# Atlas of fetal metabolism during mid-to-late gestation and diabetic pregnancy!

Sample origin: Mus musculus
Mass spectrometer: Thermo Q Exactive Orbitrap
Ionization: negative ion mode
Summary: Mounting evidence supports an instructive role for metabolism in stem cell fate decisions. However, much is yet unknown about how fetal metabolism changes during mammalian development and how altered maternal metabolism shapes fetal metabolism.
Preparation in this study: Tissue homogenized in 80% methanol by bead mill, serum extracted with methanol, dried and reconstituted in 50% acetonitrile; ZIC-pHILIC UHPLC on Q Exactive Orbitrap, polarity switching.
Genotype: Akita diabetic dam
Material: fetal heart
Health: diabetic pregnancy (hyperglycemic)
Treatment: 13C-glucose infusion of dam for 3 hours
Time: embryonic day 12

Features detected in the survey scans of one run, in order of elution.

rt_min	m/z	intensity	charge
10.47	395.086	2.2e4	-
10.47	184.952	2.1e4	-
10.47	180.980	2.1e4	-
10.47	97.958	2.0e4	-
10.47	229.046	1.8e4	-
10.47	222.041	1.8e4	-
10.47	99.007	1.6e4	-
10.47	411.146	1.6e4	-
10.47	120.936	1.5e4	-
10.47	310.043	1.1e4	-
10.47	222.014	1.0e4	-
10.47	141.054	8.7e3	-
10.47	233.066	7.6e3	-
10.47	189.075	7.2e3	-
10.52	158.933	1.4e5	-
10.52	98.954	1.2e5	-
10.52	308.047	1.2e5	-
10.52	155.008	6.4e4	1
10.52	174.936	6.3e4	-
10.52	216.917	6.2e4	-
10.52	152.916	5.4e4	-
10.52	94.992	4.7e4	-
10.52	238.890	4.5e4	-
10.52	136.939	4.0e4	-
10.52	136.951	3.8e4	-
10.52	336.857	3.2e4	-
10.52	260.872	3.2e4	-
10.52	330.029	2.8e4	-
10.52	134.914	2.6e4	-
10.52	320.008	2.4e4	-
10.52	174.907	2.1e4	-
10.52	96.955	2.0e4	-
10.52	286.003	1.9e4	-
10.52	254.856	1.7e4	-
10.52	298.036	1.7e4	-
10.52	341.989	1.7e4	-
10.52	336.867	1.6e4	-
10.52	202.923	1.5e4	-
10.52	427.994	1.5e4	-
10.52	254.865	1.4e4	-
10.52	320.017	1.2e4	-
10.52	156.938	9.1e3	-
10.52	99.970	8.8e3	-
10.58	203.055	8.1e4	-
10.58	254.990	7.3e4	1
10.58	224.905	5.7e4	-
10.58	192.909	3.9e4	-
10.58	238.900	3.4e4	-
10.58	158.008	3.2e4	-
10.58	224.019	3.2e4	-
10.58	86.023	2.7e4	-
10.58	176.931	2.3e4	-
10.58	307.985	2.1e4	-
10.58	261.010	1.7e4	-
10.58	184.953	1.5e4	-
10.58	242.903	1.0e4	-
10.64	260.882	2.1e4	-
10.64	264.898	1.8e4	-
10.64	258.881	1.5e4	-
10.64	307.150	1.2e4	-
10.64	141.091	1.1e4	-
10.64	166.060	1.0e4	-
10.64	187.060	1.0e4	-
10.64	233.102	9.9e3	-
10.64	219.050	8.3e3	-
10.64	95.984	7.2e3	-
10.64	265.147	7.1e3	-
10.69	177.021	5.2e4	-
10.69	354.060	1.7e4	-
10.69	442.016	1.6e4	-
10.69	240.880	1.2e4	-
10.69	133.032	1.0e4	-
10.69	248.079	9.3e3	-
10.69	270.056	8.5e3	-
10.69	304.031	8.1e3	-
10.75	176.018	1.7e5	-
10.75	131.025	1.3e5	-
10.75	111.007	1.2e5	-
10.75	85.028	1.0e5	-
10.75	136.014	5.1e4	-
10.75	112.011	4.8e4	-
10.75	86.031	3.3e4	-
10.75	482.959	3.1e4	-
10.75	113.014	2.5e4	-
10.75	139.006	1.8e4	-
10.75	181.013	1.6e4	-
10.75	202.933	1.0e4	-
10.75	504.928	9.9e3	-
10.81	189.039	1.4e5	-
10.81	366.025	7.0e4	1
10.81	604.068	5.0e4	1
10.81	187.023	4.4e4	-
10.81	180.951	2.4e4	-
10.81	372.045	2.3e4	-
10.81	237.039	2.0e4	-
10.81	369.035	1.9e4	-
10.81	610.088	1.9e4	-
10.81	607.078	1.7e4	-
10.81	388.007	1.6e4	-
10.81	262.056	1.5e4	-
10.81	609.084	9.0e3	-
10.81	154.013	8.7e3	-
10.81	149.059	8.6e3	-
10.81	201.985	8.0e3	-
10.81	111.044	7.4e3	-
10.87	182.897	5.3e4	-
10.87	184.893	1.7e4	-
10.87	163.014	1.5e4	-
10.87	207.003	1.4e4	-
10.87	209.089	1.3e4	-
10.87	134.972	1.2e4	-
10.87	166.060	1.2e4	-
10.87	161.992	1.2e4	-
10.87	190.998	1.1e4	-
10.93	209.008	1.1e5	-
10.93	136.961	4.1e4	-
10.93	157.013	2.6e4	-
10.93	258.891	2.3e4	-
10.93	154.964	1.5e4	-
10.93	253.080	1.0e4	-
10.93	220.899	8.3e3	-
10.93	236.920	8.0e3	-
10.98	118.950	6.8e4	-
10.98	224.915	6.8e4	-
10.98	308.056	6.1e4	-
10.98	286.012	3.7e4	-
10.98	192.918	3.5e4	-
10.98	118.049	3.5e4	-
10.98	170.100	2.5e4	-
10.98	307.994	2.4e4	-
10.98	136.948	2.3e4	-
10.98	196.927	1.6e4	-
10.98	347.987	1.5e4	-
10.98	174.917	1.4e4	-
10.98	240.889	1.3e4	-
10.98	330.038	1.2e4	-
10.98	288.886	1.1e4	-
10.98	174.953	1.1e4	-
10.98	266.037	9.8e3	-
10.98	139.997	9.8e3	-
10.98	242.175	7.7e3	-
10.98	178.071	7.1e3	-
10.98	125.034	6.9e3	-
11.04	183.003	1.4e5	-
11.04	139.013	1.2e5	-
11.04	158.943	8.7e4	-
11.04	184.988	2.6e4	-
11.04	377.141	1.6e4	-
11.04	280.872	1.5e4	-
11.04	128.070	1.5e4	-
11.04	249.144	1.4e4	-
11.04	260.891	1.4e4	-
11.04	328.057	1.1e4	-
11.04	95.024	1.1e4	-
11.04	371.964	9.7e3	-
11.04	330.879	9.3e3	-
11.04	104.034	8.4e3	-
11.04	121.043	7.7e3	-
11.04	100.003	7.1e3	-
11.11	304.078	5.6e4	-
11.11	304.060	4.9e4	-
11.11	154.946	1.9e4	-
11.11	184.936	1.7e4	-
11.11	189.123	1.6e4	-
11.11	173.956	1.5e4	-
11.11	242.913	9.6e3	-
11.11	280.881	8.6e3	-
11.11	169.122	8.0e3	-
11.11	288.895	6.9e3	-
11.16	172.957	1.4e5	-
11.16	264.907	2.6e4	-
11.16	272.921	1.3e4	-
11.16	282.905	9.4e3	-
11.16	370.019	9.3e3	-
11.16	415.991	8.6e3	-
11.16	215.091	7.3e3	-
11.22	131.081	1.2e5	1
11.22	170.996	1.0e5	-
11.22	182.936	7.4e4	-
11.22	94.991	6.0e4	-
11.22	182.930	3.1e4	-
11.22	198.014	1.6e4	-
11.22	306.896	1.5e4	-
11.22	251.040	1.4e4	-
11.22	126.029	1.4e4	-
11.22	161.092	1.2e4	-
11.22	346.844	9.6e3	-
11.22	312.913	9.6e3	-
11.22	232.924	9.3e3	-
11.22	178.024	9.1e3	-
11.22	205.050	9.0e3	-
11.22	242.102	8.3e3	-
11.22	350.019	7.6e3	-
11.22	413.958	7.5e3	-
11.22	300.884	7.4e3	-
11.22	227.092	7.3e3	-
11.22	134.924	7.2e3	-
11.22	386.181	7.0e3	-
11.22	156.951	7.0e3	-
11.28	161.008	9.2e4	-
11.28	422.086	4.8e4	-
11.28	444.068	1.2e4	-
11.34	223.023	2.8e4	-
11.34	464.096	1.6e4	-
11.34	167.943	1.4e4	-
11.34	231.914	1.1e4	-
11.39	164.894	4.5e4	-
11.39	215.046	2.7e4	-
11.39	166.076	1.3e4	-
11.39	197.008	1.1e4	-
11.39	262.144	8.3e3	-
11.39	185.044	8.3e3	-
11.39	199.133	7.3e3	-
11.45	239.870	1.5e5	-
11.45	242.872	1.4e5	-
11.45	236.869	1.4e5	-
11.45	162.892	1.1e5	-
11.45	160.891	7.0e4	-
11.45	159.892	7.0e4	-
11.45	182.938	6.1e4	-
11.45	156.893	5.6e4	-
11.45	163.998	5.0e4	-
11.45	161.893	4.2e4	-
11.45	158.892	4.0e4	-
11.45	182.980	2.6e4	-
11.45	182.946	2.5e4	-
11.45	241.869	2.3e4	-
11.45	328.878	2.1e4	-
11.45	318.847	1.9e4	-
11.45	262.852	1.7e4	-
11.45	316.847	1.6e4	-
11.45	260.851	1.3e4	-
11.45	166.060	1.1e4	-
11.45	315.847	1.0e4	-
11.45	235.953	1.0e4	-
11.45	235.871	1.0e4	-
11.45	259.852	1.0e4	-
11.45	314.847	8.7e3	-
11.45	184.874	7.9e3	-
11.45	264.854	7.3e3	-
11.45	136.039	6.9e3	-
11.45	184.926	6.8e3	-
11.51	429.234	1.5e4	-
11.51	256.853	1.4e4	-
11.51	367.234	1.3e4	-
11.51	240.143	1.2e4	-
11.51	214.933	1.1e4	-
11.51	312.848	1.1e4	-
11.51	145.982	8.3e3	-
11.57	156.004	9.0e4	-
11.57	355.234	1.5e4	-
11.62	585.045	1.2e5	1
11.62	182.935	7.9e4	-
11.62	582.035	7.7e4	1
11.62	601.008	7.4e4	1
11.62	173.008	5.3e4	-
11.62	417.234	5.3e4	1
11.62	622.990	3.0e4	-
11.62	584.041	2.8e4	-
11.62	184.931	2.4e4	-
11.62	607.028	2.3e4	-
11.62	289.009	2.0e4	-
11.62	604.018	1.6e4	-
11.62	112.014	1.6e4	-
11.62	402.993	1.5e4	-
11.62	187.119	1.2e4	-
11.62	144.110	9.4e3	-
11.62	130.021	9.4e3	-
11.62	95.012	7.6e3	-
11.62	116.078	7.4e3	-
11.68	94.992	8.0e4	-
11.68	235.024	2.8e4	-
11.68	222.999	1.1e4	-
11.68	644.971	9.8e3	-
11.68	214.070	7.3e3	-
11.74	159.112	3.3e4	-
11.74	166.013	2.1e4	-
11.74	312.901	1.4e4	-
11.74	145.013	1.3e4	-
11.74	116.921	1.3e4	-
11.74	182.942	1.2e4	-
11.74	199.105	9.6e3	-
11.74	144.966	9.1e3	-
11.79	233.029	2.7e4	-
11.79	234.033	1.4e4	-
11.79	236.039	1.3e4	-
11.79	206.936	1.0e4	-
11.79	166.060	1.0e4	-
11.79	235.036	9.9e3	-
11.85	116.913	1.7e4	-
11.85	334.895	1.5e4	-
11.85	234.944	7.9e3	-
11.85	234.157	7.6e3	-
11.85	201.980	7.4e3	-
11.91	182.898	4.4e4	-
11.91	116.894	1.5e4	-
11.91	184.893	1.5e4	-
11.91	290.893	1.3e4	-
11.91	171.029	1.0e4	-
11.91	394.849	9.8e3	-
11.91	99.970	8.2e3	-
11.91	118.903	7.8e3	-
11.91	139.974	7.5e3	-
11.96	195.905	1.5e5	1
11.96	156.920	3.4e4	-
11.96	485.197	1.7e4	-
11.96	140.981	1.4e4	-
11.96	166.046	1.1e4	-
11.96	356.000	1.1e4	-
11.96	136.890	8.9e3	-
11.96	181.958	8.2e3	-
11.96	352.894	7.8e3	-
11.96	330.008	7.2e3	-
12.02	272.882	6.8e4	-
12.02	182.955	6.6e4	-
12.02	192.910	5.2e4	-
12.02	345.127	4.8e4	-
12.02	246.929	3.8e4	-
12.02	196.902	3.6e4	-
12.02	116.941	3.0e4	-
12.02	134.893	2.4e4	-
12.02	184.951	2.1e4	-
12.02	241.009	1.7e4	-
12.02	196.894	1.1e4	-
12.02	168.960	1.0e4	-
12.02	236.886	8.6e3	-
12.02	156.907	8.1e3	-
12.02	184.926	7.7e3	-
12.02	284.866	7.6e3	-
12.02	125.034	7.6e3	-
12.02	266.928	7.0e3	-
12.08	114.933	1.3e5	-
12.08	182.938	7.5e4	-
12.08	118.925	7.2e4	-
12.08	178.902	5.0e4	-
12.08	138.909	4.0e4	-
12.08	182.930	3.8e4	-
12.08	244.874	2.1e4	-
12.08	367.109	1.8e4	-
12.08	273.882	1.6e4	-
12.08	310.877	1.3e4	-
12.08	194.876	1.3e4	-
12.08	212.877	1.1e4	-
12.08	200.910	9.5e3	-
12.08	305.971	8.9e3	-
12.08	411.957	8.8e3	-
12.08	327.984	8.1e3	-
12.08	327.953	8.1e3	-
12.08	350.019	7.7e3	-
12.08	207.049	7.6e3	-
12.08	288.069	7.4e3	-
12.08	334.042	7.0e3	-
12.08	146.986	7.0e3	-
12.08	156.938	6.9e3	-
12.13	94.992	9.5e4	-
12.13	116.913	3.0e4	-
12.13	172.884	1.3e4	-
12.13	216.853	1.2e4	-
12.13	300.902	1.1e4	-
12.13	188.953	9.9e3	-
12.13	172.975	7.4e3	-
12.19	99.924	2.6e4	-
12.19	116.940	2.6e4	-
12.19	176.894	9.1e3	-
12.19	116.944	8.4e3	-
12.19	131.992	7.9e3	-
12.19	156.011	7.6e3	-
12.19	224.947	7.6e3	-
12.19	278.849	7.0e3	-
12.25	143.914	1.6e5	-
12.25	112.002	3.1e4	-
12.25	316.889	2.5e4	-
12.25	183.988	1.8e4	-
12.25	144.914	1.8e4	-
12.25	199.133	7.0e3	-
12.30	210.003	6.8e4	-
12.30	184.986	2.5e4	-
12.30	116.961	1.1e4	-
12.30	361.149	1.1e4	-
12.30	314.885	9.5e3	-
12.30	184.994	7.1e3	-
12.36	328.015	2.0e4	-
12.36	160.934	1.9e4	-
12.36	269.023	1.7e4	-
12.36	185.008	1.2e4	-
12.36	224.998	7.3e3	-
12.36	265.147	7.3e3	-
12.41	357.026	3.7e4	-
12.41	238.912	2.4e4	-
12.41	293.175	2.0e4	-
12.41	212.088	1.9e4	-
12.41	440.104	1.4e4	-
12.41	100.932	1.3e4	-
12.41	453.124	1.3e4	-
12.41	349.044	1.3e4	-
12.41	281.021	1.3e4	-
12.41	205.085	1.2e4	-
12.41	396.164	1.2e4	-
12.41	301.064	1.1e4	-
12.41	164.034	1.0e4	-
